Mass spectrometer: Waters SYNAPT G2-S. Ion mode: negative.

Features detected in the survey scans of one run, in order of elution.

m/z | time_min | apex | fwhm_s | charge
505.337 | 11.26 | 1.1e3 | 32 | -
846.546 | 11.26 | 9.6e2 | 10 | -
831.658 | 11.26 | 8.8e2 | 30 | -
800.556 | 11.26 | 8.6e2 | 11 | -
773.587 | 11.26 | 8.5e2 | 32 | -
743.605 | 11.26 | 6.6e2 | 11 | -
757.503 | 11.28 | 1.5e3 | 32 | -
847.545 | 11.28 | 1.1e3 | 15 | -
807.522 | 11.28 | 1.1e3 | 7 | -
886.604 | 11.28 | 9.7e2 | 31 | -
843.513 | 11.28 | 9.4e2 | 8 | -
753.509 | 11.28 | 8.7e2 | 11 | -
480.359 | 11.28 | 7.8e2 | 35 | -
748.385 | 11.28 | 7.5e2 | 40 | -
808.560 | 11.28 | 7.5e2 | 5 | -
767.485 | 11.28 | 7.3e2 | 10 | -
680.618 | 11.28 | 5.9e2 | 15 | -
803.518 | 11.30 | 1.3e3 | 14 | -
790.507 | 11.30 | 1.2e3 | 13 | -
762.400 | 11.30 | 1.1e3 | 14 | -
878.602 | 11.30 | 1.1e3 | 15 | -
824.525 | 11.30 | 9.7e2 | 8 | -
679.484 | 11.30 | 8.4e2 | 32 | -
701.513 | 11.30 | 7.6e2 | 33 | -
693.427 | 11.30 | 7.4e2 | 18 | -
692.619 | 11.30 | 7.3e2 | 31 | -
828.486 | 11.30 | 7.0e2 | 38 | -
803.625 | 11.30 | 5.1e2 | 12 | -
841.443 | 11.31 | 1.5e3 | 12 | -
844.478 | 11.31 | 1.3e3 | 30 | 1
845.546 | 11.31 | 1.1e3 | 29 | -
728.524 | 11.31 | 1.1e3 | 32 | -
808.490 | 11.31 | 1.0e3 | 7 | -
802.524 | 11.31 | 9.9e2 | 24 | -
793.552 | 11.31 | 9.3e2 | 10 | -
670.435 | 11.31 | 9.0e2 | 11 | -
598.450 | 11.31 | 8.9e2 | 39 | -
451.451 | 11.31 | 8.8e2 | 34 | -
815.545 | 11.31 | 8.5e2 | 26 | -
897.616 | 11.31 | 8.4e2 | 22 | -
868.518 | 11.31 | 8.4e2 | 9 | -
814.538 | 11.31 | 7.7e2 | 13 | -
590.477 | 11.33 | 1.5e3 | 11 | -
869.556 | 11.33 | 1.4e3 | 22 | -
803.561 | 11.33 | 1.3e3 | 35 | -
844.535 | 11.33 | 1.2e3 | 69 | -
397.368 | 11.33 | 9.4e2 | 13 | -
266.151 | 11.33 | 9.1e2 | 89 | -
799.586 | 11.33 | 9.1e2 | 45 | -
850.550 | 11.33 | 8.3e2 | 12 | -
825.547 | 11.33 | 8.2e2 | 15 | -
869.530 | 11.33 | 8.0e2 | 13 | -
726.542 | 11.33 | 7.9e2 | 18 | -
780.549 | 11.33 | 7.0e2 | 10 | -
785.576 | 11.33 | 6.6e2 | 17 | -
823.569 | 11.33 | 6.3e2 | 18 | -
439.379 | 11.35 | 1.5e3 | 19 | -
860.595 | 11.35 | 1.4e3 | 19 | 1
780.534 | 11.35 | 1.4e3 | 10 | -
880.613 | 11.35 | 1.2e3 | 16 | -
697.479 | 11.35 | 1.1e3 | 40 | 1
674.482 | 11.35 | 1.1e3 | 36 | -
663.507 | 11.35 | 1.0e3 | 33 | -
889.442 | 11.35 | 9.8e2 | 9 | -
850.563 | 11.35 | 9.8e2 | 19 | -
763.540 | 11.35 | 9.7e2 | 21 | -
706.474 | 11.35 | 9.4e2 | 52 | -
758.501 | 11.35 | 8.6e2 | 34 | -
840.491 | 11.35 | 8.3e2 | 17 | -
768.516 | 11.35 | 7.3e2 | 7 | -
682.634 | 11.35 | 7.3e2 | 26 | -
865.432 | 11.35 | 7.2e2 | 9 | -
763.396 | 11.35 | 6.4e2 | 7 | -
672.524 | 11.35 | 5.3e2 | 28 | -
588.430 | 11.38 | 1.5e3 | 26 | 1
758.605 | 11.38 | 1.4e3 | 20 | 1
821.553 | 11.38 | 1.4e3 | 41 | -
735.480 | 11.38 | 1.4e3 | 19 | -
600.520 | 11.38 | 1.4e3 | 13 | -
705.504 | 11.38 | 1.4e3 | 31 | 1
795.511 | 11.38 | 1.4e3 | 7 | -
895.568 | 11.38 | 1.3e3 | 33 | -
874.458 | 11.38 | 1.2e3 | 12 | -
611.408 | 11.38 | 1.2e3 | 7 | -
576.444 | 11.38 | 1.0e3 | 10 | -
911.453 | 11.38 | 1.0e3 | 11 | -
780.588 | 11.38 | 9.8e2 | 25 | -
751.524 | 11.38 | 8.8e2 | 14 | -
713.496 | 11.38 | 8.4e2 | 16 | -
902.539 | 11.38 | 7.8e2 | 15 | -
884.589 | 11.38 | 7.1e2 | 7 | -
795.571 | 11.38 | 6.7e2 | 21 | -
646.475 | 11.38 | 6.0e2 | 14 | -
695.471 | 11.39 | 1.5e3 | 46 | -
791.523 | 11.39 | 1.5e3 | 10 | -
691.539 | 11.39 | 1.4e3 | 13 | 1
822.552 | 11.39 | 1.3e3 | 24 | 1
726.508 | 11.39 | 1.2e3 | 39 | -
692.458 | 11.39 | 1.0e3 | 34 | -
634.442 | 11.39 | 9.7e2 | 29 | -
690.473 | 11.39 | 9.4e2 | 42 | -
809.495 | 11.39 | 9.1e2 | 5 | -
717.532 | 11.39 | 8.8e2 | 8 | -
700.526 | 11.39 | 7.5e2 | 26 | -
702.506 | 11.39 | 7.2e2 | 43 | -
800.541 | 11.39 | 7.2e2 | 11 | -
843.672 | 11.39 | 6.7e2 | 38 | -
906.627 | 11.39 | 6.4e2 | 6 | -
843.465 | 11.39 | 5.9e2 | 7 | -
554.514 | 11.41 | 1.2e3 | 16 | -
353.342 | 11.41 | 1.1e3 | 6 | -
804.581 | 11.41 | 7.6e2 | 19 | -
664.587 | 11.41 | 6.4e2 | 20 | -
739.419 | 11.43 | 1.5e3 | 12 | 1
732.523 | 11.43 | 1.4e3 | 55 | -
584.525 | 11.45 | 1.1e3 | 15 | 1
701.499 | 11.45 | 9.7e2 | 9 | -
556.457 | 11.45 | 8.4e2 | 8 | -
857.675 | 11.45 | 8.2e2 | 14 | -
409.332 | 11.46 | 1.3e3 | 14 | -
769.545 | 11.46 | 7.1e2 | 8 | -
592.432 | 11.46 | 6.3e2 | 11 | -
469.256 | 11.46 | 4.5e2 | 7 | -
566.478 | 11.48 | 1.2e3 | 20 | -
735.520 | 11.48 | 8.1e2 | 12 | -
717.501 | 11.48 | 7.8e2 | 14 | -
725.515 | 11.48 | 7.8e2 | 6 | -
831.511 | 11.48 | 4.9e2 | 7 | -
770.529 | 11.48 | 4.5e2 | 5 | -
602.482 | 11.50 | 1.1e3 | 43 | -
555.383 | 11.50 | 8.2e2 | 6 | -
435.347 | 11.50 | 5.2e2 | 14 | -
664.511 | 11.50 | 4.2e2 | 19 | -
590.471 | 11.51 | 1.4e3 | 18 | -
383.352 | 11.51 | 1.3e3 | 32 | -
666.404 | 11.51 | 1.1e3 | 14 | 1
822.526 | 11.51 | 7.7e2 | 15 | -
341.307 | 11.51 | 7.2e2 | 6 | -
804.539 | 11.51 | 5.5e2 | 9 | -
668.619 | 11.53 | 5.7e2 | 30 | -
511.304 | 11.53 | 5.5e2 | 17 | -
678.526 | 11.53 | 5.4e2 | 14 | -
714.548 | 11.53 | 5.1e2 | 14 | -
660.488 | 11.53 | 4.5e2 | 14 | -
752.498 | 11.53 | 3.9e2 | 9 | -
712.560 | 11.53 | 3.7e2 | 14 | -
762.515 | 11.56 | 1.2e3 | 9 | -
481.335 | 11.56 | 1.0e3 | 9 | -
800.591 | 11.56 | 6.2e2 | 16 | -
726.518 | 11.56 | 5.6e2 | 9 | -
801.567 | 11.56 | 4.8e2 | 19 | -
714.559 | 11.56 | 3.7e2 | 8 | -
717.510 | 11.58 | 1.1e3 | 17 | -
648.461 | 11.58 | 8.7e2 | 21 | -
782.556 | 11.58 | 4.1e2 | 25 | -
842.670 | 11.59 | 1.1e3 | 40 | -
663.459 | 11.59 | 1.0e3 | 17 | 1
604.440 | 11.59 | 6.6e2 | 7 | -
538.448 | 11.59 | 6.3e2 | 9 | -
735.495 | 11.59 | 5.8e2 | 8 | -
821.514 | 11.59 | 5.8e2 | 12 | -
768.556 | 11.59 | 5.4e2 | 12 | -
763.403 | 11.59 | 4.9e2 | 15 | -
691.491 | 11.61 | 1.1e3 | 27 | -
604.505 | 11.61 | 7.7e2 | 17 | -
269.212 | 11.61 | 7.1e2 | 6 | -
668.456 | 11.61 | 7.0e2 | 12 | 1
761.507 | 11.61 | 6.5e2 | 4 | -
558.459 | 11.61 | 3.7e2 | 6 | -
802.474 | 11.63 | 8.8e2 | 8 | -
748.555 | 11.63 | 7.0e2 | 6 | -
676.587 | 11.63 | 6.8e2 | 13 | 1
736.482 | 11.63 | 6.0e2 | 14 | -
717.532 | 11.63 | 5.2e2 | 24 | -
799.538 | 11.63 | 5.1e2 | 11 | -
614.538 | 11.63 | 4.9e2 | 8 | -
850.561 | 11.63 | 4.1e2 | 11 | -
889.680 | 11.63 | 4.0e2 | 18 | -
820.486 | 11.63 | 3.4e2 | 8 | -
748.565 | 11.63 | 3.3e2 | 7 | -
702.551 | 11.65 | 1.2e3 | 5 | 1
793.545 | 11.65 | 5.5e2 | 12 | -
753.550 | 11.65 | 4.4e2 | 10 | -
624.554 | 11.65 | 3.1e2 | 8 | -
731.487 | 11.66 | 9.2e2 | 30 | -
573.414 | 11.66 | 6.3e2 | 8 | -
649.459 | 11.66 | 6.1e2 | 9 | -
831.497 | 11.66 | 3.5e2 | 15 | -
784.557 | 11.66 | 3.4e2 | 13 | -
631.528 | 11.66 | 3.3e2 | 6 | -
876.556 | 11.66 | 3.2e2 | 12 | -
863.436 | 11.66 | 2.8e2 | 12 | -
568.531 | 11.68 | 7.0e2 | 16 | -
726.505 | 11.68 | 4.8e2 | 68 | -
890.632 | 11.68 | 3.8e2 | 25 | -
706.498 | 11.68 | 3.7e2 | 16 | -
713.495 | 11.68 | 3.6e2 | 11 | -
753.435 | 11.70 | 6.4e2 | 16 | 1
732.537 | 11.70 | 5.2e2 | 11 | -
441.358 | 11.71 | 1.5e3 | 6 | -
723.507 | 11.71 | 1.0e3 | 6 | -
843.520 | 11.71 | 5.2e2 | 11 | -
846.435 | 11.71 | 4.6e2 | 13 | -
874.466 | 11.71 | 4.4e2 | 10 | -
753.514 | 11.71 | 4.3e2 | 16 | -
717.466 | 11.71 | 4.0e2 | 13 | -
168.990 | 11.71 | 3.7e2 | 33 | -
476.368 | 11.71 | 3.5e2 | 9 | -
930.593 | 11.71 | 3.3e2 | 17 | -
513.322 | 11.71 | 2.9e2 | 25 | -
341.004 | 11.71 | 2.6e2 | 20 | -
777.515 | 11.74 | 9.6e2 | 13 | -
791.543 | 11.74 | 8.8e2 | 12 | -
942.595 | 11.74 | 7.5e2 | 22 | -
808.512 | 11.74 | 5.8e2 | 16 | -
944.608 | 11.74 | 5.4e2 | 31 | -
792.526 | 11.74 | 4.6e2 | 14 | -
603.491 | 11.74 | 4.1e2 | 10 | -
663.442 | 11.74 | 4.0e2 | 8 | -
933.534 | 11.74 | 3.7e2 | 10 | -
647.466 | 11.74 | 3.4e2 | 11 | -
235.101 | 11.74 | 3.0e2 | 27 | -
911.565 | 11.76 | 7.5e2 | 12 | -
661.474 | 11.76 | 6.8e2 | 9 | -
777.449 | 11.76 | 4.7e2 | 14 | -
709.485 | 11.76 | 4.3e2 | 11 | -
536.372 | 11.76 | 4.3e2 | 18 | -
786.458 | 11.76 | 4.1e2 | 5 | -
465.394 | 11.76 | 4.0e2 | 27 | -
730.583 | 11.76 | 3.6e2 | 8 | -
805.551 | 11.76 | 3.2e2 | 10 | -
790.592 | 11.76 | 2.4e2 | 14 | -
817.509 | 11.78 | 1.3e3 | 17 | -
841.449 | 11.78 | 5.9e2 | 12 | -
831.598 | 11.78 | 5.1e2 | 29 | -
783.562 | 11.78 | 5.1e2 | 18 | -
769.553 | 11.78 | 4.8e2 | 26 | -
756.515 | 11.78 | 4.3e2 | 26 | -
501.282 | 11.78 | 4.2e2 | 13 | -
756.590 | 11.78 | 4.1e2 | 19 | -
823.529 | 11.78 | 3.6e2 | 13 | -
945.538 | 11.78 | 3.2e2 | 4 | -
709.494 | 11.79 | 5.2e2 | 45 | -
873.459 | 11.79 | 5.2e2 | 13 | -
777.397 | 11.79 | 5.0e2 | 7 | -
812.466 | 11.79 | 4.8e2 | 6 | -
770.517 | 11.79 | 4.7e2 | 21 | -
858.510 | 11.79 | 4.5e2 | 10 | -
675.468 | 11.79 | 4.0e2 | 9 | -
843.534 | 11.79 | 3.9e2 | 12 | -
351.363 | 11.81 | 5.2e2 | 10 | -
820.521 | 11.81 | 4.0e2 | 9 | -
353.200 | 11.81 | 3.7e2 | 19 | -
776.419 | 11.81 | 3.3e2 | 9 | -
878.646 | 11.81 | 3.2e2 | 18 | -
559.472 | 11.81 | 2.8e2 | 7 | -
617.422 | 11.81 | 2.4e2 | 7 | -
369.338 | 11.83 | 9.8e2 | 8 | -
652.388 | 11.83 | 6.9e2 | 12 | -
785.450 | 11.83 | 6.4e2 | 15 | -
552.463 | 11.83 | 6.3e2 | 11 | -
943.599 | 11.83 | 4.6e2 | 22 | -
712.537 | 11.83 | 4.4e2 | 6 | -
688.492 | 11.83 | 4.2e2 | 14 | -
823.563 | 11.83 | 4.1e2 | 11 | -
572.433 | 11.83 | 3.8e2 | 8 | -
705.484 | 11.85 | 4.9e2 | 7 | -
758.537 | 11.85 | 4.8e2 | 11 | -
815.543 | 11.85 | 3.8e2 | 10 | -
770.528 | 11.85 | 3.0e2 | 5 | -
890.692 | 11.85 | 2.8e2 | 21 | -
960.610 | 11.85 | 2.7e2 | 7 | -
772.591 | 11.85 | 2.7e2 | 14 | -
743.522 | 11.86 | 4.5e2 | 9 | -
825.527 | 11.86 | 4.4e2 | 11 | -
762.493 | 11.86 | 3.6e2 | 6 | -
481.331 | 11.86 | 3.6e2 | 11 | -
469.258 | 11.86 | 3.1e2 | 11 | -
808.499 | 11.86 | 2.9e2 | 9 | -
263.132 | 11.86 | 2.8e2 | 33 | -
821.428 | 11.86 | 2.7e2 | 8 | -
425.363 | 11.88 | 1.4e3 | 8 | -
819.521 | 11.88 | 5.5e2 | 20 | -
379.358 | 11.88 | 4.8e2 | 7 | -
767.518 | 11.88 | 4.7e2 | 10 | -
841.501 | 11.88 | 4.0e2 | 7 | -
807.546 | 11.88 | 3.8e2 | 9 | -
590.446 | 11.88 | 3.2e2 | 8 | -
786.450 | 11.88 | 2.8e2 | 7 | -
758.609 | 11.90 | 7.5e2 | 25 | -
638.571 | 11.90 | 5.9e2 | 15 | -
525.286 | 11.90 | 5.7e2 | 8 | -
794.535 | 11.90 | 3.9e2 | 7 | -
783.524 | 11.90 | 3.6e2 | 12 | -
793.391 | 11.90 | 2.6e2 | 11 | -
325.311 | 11.93 | 1.3e3 | 6 | -
808.529 | 11.93 | 1.2e3 | 9 | -
453.268 | 11.93 | 9.0e2 | 8 | -
695.470 | 11.93 | 6.6e2 | 9 | -
737.429 | 11.93 | 6.1e2 | 9 | -
746.545 | 11.93 | 6.0e2 | 7 | -
691.520 | 11.93 | 5.5e2 | 10 | -
725.511 | 11.93 | 4.4e2 | 33 | -
617.509 | 11.93 | 4.3e2 | 7 | -
652.587 | 11.93 | 3.9e2 | 17 | -
862.606 | 11.93 | 3.7e2 | 5 | -
688.563 | 11.93 | 2.5e2 | 16 | -
554.514 | 11.94 | 1.2e3 | 8 | 1
750.493 | 11.94 | 1.0e3 | 9 | -
600.521 | 11.94 | 9.9e2 | 9 | 1
445.367 | 11.94 | 8.6e2 | 3 | -
784.519 | 11.94 | 7.9e2 | 27 | -
741.505 | 11.94 | 7.9e2 | 11 | -
821.543 | 11.94 | 5.1e2 | 28 | -
742.429 | 11.94 | 4.6e2 | 8 | -
809.513 | 11.94 | 4.1e2 | 24 | -
670.508 | 11.94 | 3.9e2 | 12 | -
139.930 | 11.94 | 3.3e2 | 7 | -
820.534 | 11.94 | 3.2e2 | 7 | -
705.558 | 11.94 | 3.1e2 | 8 | -
664.484 | 11.94 | 2.7e2 | 8 | -
397.269 | 11.94 | 2.6e2 | 9 | -
673.540 | 11.96 | 1.4e3 | 6 | 1
654.439 | 11.96 | 9.8e2 | 8 | 1
696.521 | 11.96 | 3.9e2 | 19 | -
160.936 | 11.96 | 3.2e2 | 14 | -
473.279 | 11.96 | 2.6e2 | 10 | -
765.523 | 11.98 | 1.0e3 | 12 | -
737.423 | 11.98 | 4.5e2 | 6 | -
609.484 | 11.98 | 4.2e2 | 8 | -
716.564 | 11.98 | 4.0e2 | 14 | -
451.323 | 11.98 | 3.7e2 | 10 | -
839.433 | 11.98 | 2.8e2 | 13 | -
762.494 | 11.99 | 4.9e2 | 15 | -
646.477 | 11.99 | 4.4e2 | 55 | -
697.484 | 11.99 | 3.6e2 | 6 | -
822.537 | 11.99 | 3.3e2 | 14 | -
771.565 | 11.99 | 2.4e2 | 5 | -
649.461 | 11.99 | 2.3e2 | 10 | -
761.516 | 12.01 | 6.3e2 | 26 | -
765.501 | 12.01 | 5.7e2 | 22 | -
769.514 | 12.01 | 5.0e2 | 6 | -
674.482 | 12.01 | 3.2e2 | 5 | -
911.454 | 12.01 | 2.8e2 | 13 | -
591.462 | 12.01 | 2.3e2 | 9 | -
481.319 | 12.03 | 4.0e2 | 7 | -
912.566 | 12.03 | 3.0e2 | 9 | -
824.522 | 12.03 | 2.8e2 | 5 | -
763.517 | 12.05 | 7.6e2 | 8 | -
449.435 | 12.05 | 4.5e2 | 5 | -
801.560 | 12.05 | 3.6e2 | 24 | -
804.528 | 12.05 | 3.2e2 | 10 | -
413.364 | 12.08 | 9.8e2 | 12 | -
808.514 | 12.08 | 7.3e2 | 6 | -
705.494 | 12.08 | 3.6e2 | 16 | -
149.995 | 12.08 | 2.2e2 | 15 | -
812.462 | 12.11 | 8.7e2 | 9 | -
742.515 | 12.11 | 4.9e2 | 5 | -
638.372 | 12.13 | 1.4e3 | 8 | 1
323.332 | 12.13 | 9.5e2 | 6 | -
351.327 | 12.13 | 9.1e2 | 9 | -
743.535 | 12.13 | 7.9e2 | 15 | -
591.442 | 12.13 | 6.5e2 | 9 | -
816.482 | 12.13 | 5.8e2 | 9 | 1
830.474 | 12.13 | 5.6e2 | 5 | -
777.445 | 12.13 | 4.4e2 | 11 | -
849.557 | 12.13 | 3.6e2 | 8 | -
467.301 | 12.13 | 3.1e2 | 8 | -
821.428 | 12.13 | 2.6e2 | 8 | -
661.469 | 12.14 | 1.5e3 | 5 | -
712.537 | 12.14 | 1.3e3 | 7 | 1
409.332 | 12.14 | 1.3e3 | 12 | 1
765.515 | 12.14 | 9.7e2 | 13 | -
720.490 | 12.14 | 8.1e2 | 7 | -
784.542 | 12.14 | 7.9e2 | 20 | -
700.500 | 12.14 | 6.1e2 | 16 | -
495.312 | 12.14 | 5.8e2 | 12 | -
517.426 | 12.14 | 5.7e2 | 10 | -
371.280 | 12.14 | 4.9e2 | 12 | -
799.596 | 12.14 | 4.7e2 | 12 | -
911.562 | 12.14 | 4.6e2 | 8 | -
764.542 | 12.14 | 4.4e2 | 26 | -
792.557 | 12.14 | 4.3e2 | 12 | -
596.491 | 12.14 | 4.3e2 | 10 | -
393.338 | 12.14 | 4.2e2 | 13 | -
712.495 | 12.14 | 4.1e2 | 19 | -
535.473 | 12.14 | 3.6e2 | 11 | -
945.610 | 12.14 | 3.2e2 | 9 | -
731.579 | 12.14 | 2.9e2 | 13 | -
838.427 | 12.14 | 2.8e2 | 13 | -
677.437 | 12.14 | 2.7e2 | 16 | -
417.337 | 12.16 | 1.4e3 | 7 | 1
451.379 | 12.16 | 1.4e3 | 8 | 1
663.506 | 12.16 | 1.3e3 | 8 | -
862.551 | 12.16 | 1.3e3 | 12 | -
437.364 | 12.16 | 1.3e3 | 17 | 1
764.519 | 12.16 | 1.2e3 | 17 | -
883.530 | 12.16 | 1.2e3 | 13 | -
816.656 | 12.16 | 1.0e3 | 9 | 1
729.597 | 12.16 | 9.8e2 | 9 | -
